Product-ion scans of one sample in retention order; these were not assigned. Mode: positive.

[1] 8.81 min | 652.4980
282.279:100 283.281:28 284.290:6 414.278:4 649.444:14 650.448:11 652.501:4

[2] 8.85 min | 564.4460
282.279:100 283.282:25 326.217:4 561.396:12 562.398:9

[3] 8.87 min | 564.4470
282.279:100 283.281:25 326.216:12 561.394:20 562.394:9 564.447:7

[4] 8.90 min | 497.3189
177.108:10 217.103:14 255.231:9 497.318:100

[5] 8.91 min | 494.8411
133.086:18 177.113:17 282.279:100 283.280:34 427.215:16

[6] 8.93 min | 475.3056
133.084:7 144.075:4 238.163:7 255.231:5 282.278:100 283.282:20 472.233:7 472.799:5 473.232:5 473.344:71 475.306:41

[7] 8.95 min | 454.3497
370.297:5 454.351:100

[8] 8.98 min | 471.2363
133.086:5 142.939:28 391.279:7 471.235:100

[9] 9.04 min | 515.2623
133.085:8 142.939:7 239.145:4 395.311:7 435.308:4 435.368:5 515.262:100

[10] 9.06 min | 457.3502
455.332:3 457.350:100

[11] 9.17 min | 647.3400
184.075:3 527.390:5 528.397:2 567.398:2 647.339:100

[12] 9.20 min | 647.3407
133.085:3 177.113:3 184.074:2 283.263:6 527.392:7 528.396:3 647.340:100

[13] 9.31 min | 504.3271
133.087:6 144.078:5 166.088:4 177.111:5 334.195:4 375.203:5 377.218:5 421.242:5 501.807:4 502.378:4 504.326:100

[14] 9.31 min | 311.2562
311.255:100

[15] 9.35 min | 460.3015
166.090:11 177.111:6 221.139:6 333.184:11 377.211:7 457.346:6 460.300:100

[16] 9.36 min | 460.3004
133.089:5 177.111:7 333.187:12 437.234:5 457.291:5 460.300:100

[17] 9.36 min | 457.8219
133.087:100 177.113:76 333.188:76 377.212:74 437.229:94

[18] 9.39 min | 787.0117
133.086:10 166.089:8 177.109:7 188.104:8 254.143:5 283.263:100 284.264:28 787.008:5

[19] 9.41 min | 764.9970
133.089:8 144.076:9 166.090:8 177.112:5 232.126:4 239.237:5 283.263:100 284.266:15 327.286:4 421.240:4

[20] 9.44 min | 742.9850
133.086:13 144.077:5 166.088:11 177.113:6 283.262:100 284.265:25 285.268:6 377.215:5

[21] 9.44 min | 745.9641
133.085:11 144.076:11 166.087:10 283.262:58 284.263:13 333.192:9 745.962:100

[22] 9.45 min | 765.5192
283.265:100 284.267:23 377.220:20

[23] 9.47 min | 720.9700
133.087:11 144.078:9 166.089:7 177.110:15 188.102:7 221.144:6 283.262:100 284.265:24 285.271:6 333.191:6

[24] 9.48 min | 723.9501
133.090:3 283.264:15 284.267:4 721.505:100 723.951:24

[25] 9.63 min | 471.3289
307.106:5 471.329:100

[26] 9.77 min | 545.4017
310.308:15 545.402:100

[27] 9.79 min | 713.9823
124.083:28 133.085:100 144.076:62 166.089:45 177.113:75 178.115:27 188.104:56 210.117:24 221.138:35 333.189:42 377.215:39 419.224:27

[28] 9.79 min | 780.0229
111.116:23 133.086:100 144.076:50 166.090:70 177.113:75 188.103:45 221.138:26 232.126:24 265.161:32 283.178:29 289.164:24 331.175:33 333.186:29 377.220:42 419.229:24 421.237:30

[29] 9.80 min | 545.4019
310.309:37 545.401:100

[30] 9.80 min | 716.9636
133.089:9 144.076:10 177.111:13 188.104:10 463.255:6 716.960:100

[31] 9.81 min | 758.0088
102.069:12 133.086:100 144.075:37 166.090:38 177.112:81 188.102:24 221.140:19 225.259:11 232.129:37 254.135:12 265.164:18 276.155:17 289.161:11 313.312:13 322.239:21 333.190:27 375.195:12 377.212:32 413.281:12 419.228:23 472.331:13 745.425:18

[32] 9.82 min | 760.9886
133.087:7 144.077:11 166.089:6 177.113:7 210.117:4 254.143:3 287.150:2 289.164:4 333.188:6 334.191:2 377.218:5 419.220:3 421.238:2 758.005:3 760.988:100

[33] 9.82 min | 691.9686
133.086:100 144.077:74 155.098:20 166.091:62 177.113:60 188.102:41 210.117:50 221.138:20 243.155:21 254.145:15 276.157:18 287.143:15 289.163:35 333.189:30 375.196:20 419.225:33 571.808:16

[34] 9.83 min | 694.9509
133.087:6 144.075:6 166.088:8 177.111:8 188.103:8 221.139:4 225.255:3 333.190:3 375.194:3 691.492:4 694.949:100

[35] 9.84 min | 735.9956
102.069:16 117.090:12 133.087:99 144.077:62 166.090:45 177.113:100 178.115:14 188.101:36 221.137:16 287.146:14 300.229:25 313.309:17 322.243:12 333.187:33 377.216:15 413.285:14 419.229:16 421.247:26 441.314:19 471.326:20 515.358:14 735.989:23

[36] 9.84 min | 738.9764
133.087:9 144.078:6 166.089:8 177.112:5 188.103:4 210.114:3 232.126:3 265.167:3 276.155:2 289.163:2 333.192:4 375.199:3 377.215:6 413.298:2 419.230:3 421.243:4 463.252:3 595.315:2 672.432:2 735.519:3 736.508:2 738.975:100

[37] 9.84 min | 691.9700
133.088:100 144.078:27 155.100:13 166.090:42 177.113:25 188.102:23 221.140:18 375.195:13

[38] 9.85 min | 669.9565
124.081:28 133.086:98 134.090:24 144.077:92 155.097:29 166.090:74 177.112:100 188.104:52 199.125:26 210.118:25 221.139:25 232.128:25 254.138:28 289.163:26 333.188:38 334.191:21 375.201:21 377.215:19 419.224:18 463.248:18 639.353:19 657.351:19

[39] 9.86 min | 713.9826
102.068:16 117.091:22 133.087:90 144.077:57 166.090:43 175.097:13 177.112:100 178.118:13 188.103:34 210.116:26 221.139:24 232.128:14 243.123:13 254.139:14 289.160:24 300.727:15 333.191:31 377.212:46 443.304:14 463.244:18 465.269:14 672.432:23

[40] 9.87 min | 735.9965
102.063:31 133.087:90 134.092:18 144.076:100 166.091:38 177.111:66 188.105:35 210.116:19 221.139:34 232.131:17 254.140:18 265.168:30 313.313:25 322.248:27 333.189:53 377.214:47 419.225:19 551.296:18

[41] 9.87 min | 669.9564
102.067:23 117.091:20 133.086:99 144.077:100 166.089:45 177.111:51 188.106:44 210.117:22 221.143:26 289.163:41 331.169:26 375.200:26 377.219:26

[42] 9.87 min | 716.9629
133.086:7 144.078:8 166.089:4 177.113:6 188.103:2 199.094:1 210.117:2 221.137:2 265.168:1 289.163:2 311.297:2 313.305:1 333.191:2 375.204:1 377.214:4 421.241:1 455.332:1 485.347:1 613.335:2 713.974:1 714.481:2 716.963:100

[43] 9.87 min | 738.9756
117.087:5 133.085:4 144.077:11 166.090:8 177.114:7 221.138:6 377.215:4 694.934:4 735.524:6 736.459:4 736.516:10 738.975:100

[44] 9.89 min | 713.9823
117.091:12 124.082:15 133.086:97 134.090:16 144.077:87 166.089:55 175.096:12 177.112:100 188.101:42 210.113:15 221.139:22 232.129:24 289.161:11 333.188:21 377.216:28 378.223:14 419.220:16 421.242:25 441.319:13 443.290:16 569.321:12 672.442:12

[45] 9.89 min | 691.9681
102.068:18 124.081:21 133.086:100 144.076:88 155.099:21 166.091:75 177.112:91 188.101:41 210.117:22 221.140:46 265.168:15 289.159:15 309.191:17 311.293:16 333.189:38 377.215:42 419.221:15 421.239:21 457.319:16 465.270:19 650.422:23 657.364:17

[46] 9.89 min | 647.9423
133.086:65 134.089:17 144.078:82 166.089:57 175.096:17 177.114:100 188.101:30 210.119:21 221.138:54 225.259:24 287.144:20 289.162:42 309.194:28 333.188:27 419.224:28 569.311:29 595.340:18

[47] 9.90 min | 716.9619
133.086:7 144.079:11 166.090:9 177.115:8 188.105:4 210.112:5 333.185:6 375.194:3 377.213:6 419.220:3 672.432:4 716.962:100

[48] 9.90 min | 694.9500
133.086:5 144.077:6 155.182:1 166.089:6 177.112:7 188.103:3 210.111:2 221.138:2 232.128:2 276.150:1 289.163:1 333.190:5 375.201:1 377.216:3 399.270:1 419.219:1 421.240:3 457.311:1 691.496:4 692.492:3 692.963:1 694.948:100

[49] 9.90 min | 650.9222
133.086:16 144.076:6 166.089:10 177.110:10 226.218:5 647.470:6 648.474:10 650.921:100

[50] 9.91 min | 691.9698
102.068:13 133.086:100 144.077:79 166.089:39 168.103:14 175.097:16 177.113:93 188.101:27 210.117:24 221.138:28 269.287:14 289.160:21 331.172:13 333.186:28 334.196:15 377.213:36 378.219:12 419.226:18 421.240:27 427.312:16 485.348:14 639.346:13

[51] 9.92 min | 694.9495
133.087:5 134.091:2 144.076:8 166.090:6 177.111:7 188.103:6 210.114:2 221.137:2 232.130:3 265.161:2 289.164:1 333.188:3 377.213:4 419.225:2 421.235:3 427.303:1 441.315:2 507.281:2 683.361:2 691.494:9 692.497:9 694.949:100

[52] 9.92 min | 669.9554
133.087:100 144.078:48 146.093:11 155.097:8 166.090:41 177.112:52 188.102:35 221.138:21 225.260:11 232.130:9 311.295:13 333.188:21 375.203:8 377.213:33 419.223:12 421.240:14 422.245:8 435.218:7 441.314:10 628.899:8 657.372:12

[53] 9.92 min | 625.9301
102.069:20 122.065:20 133.087:86 144.076:80 166.089:100 177.112:97 188.102:41 221.139:42 265.167:25 289.160:26 290.160:20 333.189:23 375.200:30 419.223:19

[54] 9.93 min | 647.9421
133.086:100 144.075:56 155.102:25 166.089:33 168.109:21 177.113:58 188.101:22 333.190:16 399.270:17 421.250:18 569.298:22

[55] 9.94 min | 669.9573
102.067:12 117.092:12 133.086:100 144.076:54 166.089:49 175.097:9 177.112:76 188.104:20 210.115:15 221.138:27 232.131:20 243.118:10 289.163:17 311.293:25 333.185:24 375.199:10 377.215:40 419.226:9 421.239:19 463.253:14 471.328:11 499.359:10

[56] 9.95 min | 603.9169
124.084:23 133.086:88 144.079:41 166.089:54 177.113:100 188.104:29 210.115:19 221.140:31 243.124:16 243.152:16 283.171:15 289.165:27 333.189:21 334.195:17 376.192:19 377.222:18 551.307:16

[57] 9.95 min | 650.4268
133.087:6 144.077:6 166.090:3 177.113:6 188.104:3 210.113:1 265.166:1 289.163:1 311.293:1 333.187:4 357.330:1 377.213:3 422.248:1 463.249:1 465.271:1 471.329:1 613.329:1 647.469:21 648.472:14 650.421:100

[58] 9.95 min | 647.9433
131.069:16 133.087:92 134.089:17 144.077:70 146.092:20 155.099:18 166.091:59 177.112:100 188.102:37 210.117:30 221.140:40 265.164:27 289.161:17 333.190:45 375.195:24 377.214:71 378.218:18 399.274:20 419.224:19 421.240:38 441.318:17 613.339:18

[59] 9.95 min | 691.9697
133.086:70 144.076:61 166.088:51 177.111:71 188.105:56 221.133:38 333.192:47 377.215:47 650.424:100 650.922:90 690.432:38

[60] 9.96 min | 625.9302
102.066:42 124.079:39 133.086:83 144.078:72 155.101:24 166.092:49 177.113:100 221.136:27 333.183:27 377.214:25 623.518:32

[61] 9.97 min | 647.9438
102.068:14 133.087:100 144.077:69 166.090:44 177.112:98 188.104:27 210.114:18 221.137:39 265.164:12 289.163:13 311.291:13 333.189:31 375.195:14 377.214:54 399.270:14 421.241:25 422.248:11 441.321:12 463.252:16 471.327:13 646.054:13 646.393:15

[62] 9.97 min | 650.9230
133.086:5 144.077:4 166.091:4 177.112:4 188.104:3 199.096:1 210.118:1 221.137:1 232.131:2 265.166:1 289.158:1 311.292:1 333.189:3 375.199:1 377.214:4 419.222:1 421.243:1 471.326:1 485.351:1 647.471:7 648.472:9 650.923:100

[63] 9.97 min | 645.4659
102.066:17 117.090:11 124.078:9 133.086:100 144.077:54 155.101:16 166.089:25 175.097:15 177.112:82 178.114:9 188.104:26 199.124:9 221.137:21 265.165:11 311.293:31 313.310:13 333.187:28 371.232:10 377.216:30 415.250:11 421.240:17 463.252:13

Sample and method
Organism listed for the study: Homo sapiens
Instrument: maXis
Sample: health: no asthma; material: child mattress dust
Project: Mattress Dust
Tags: asthma
Accession: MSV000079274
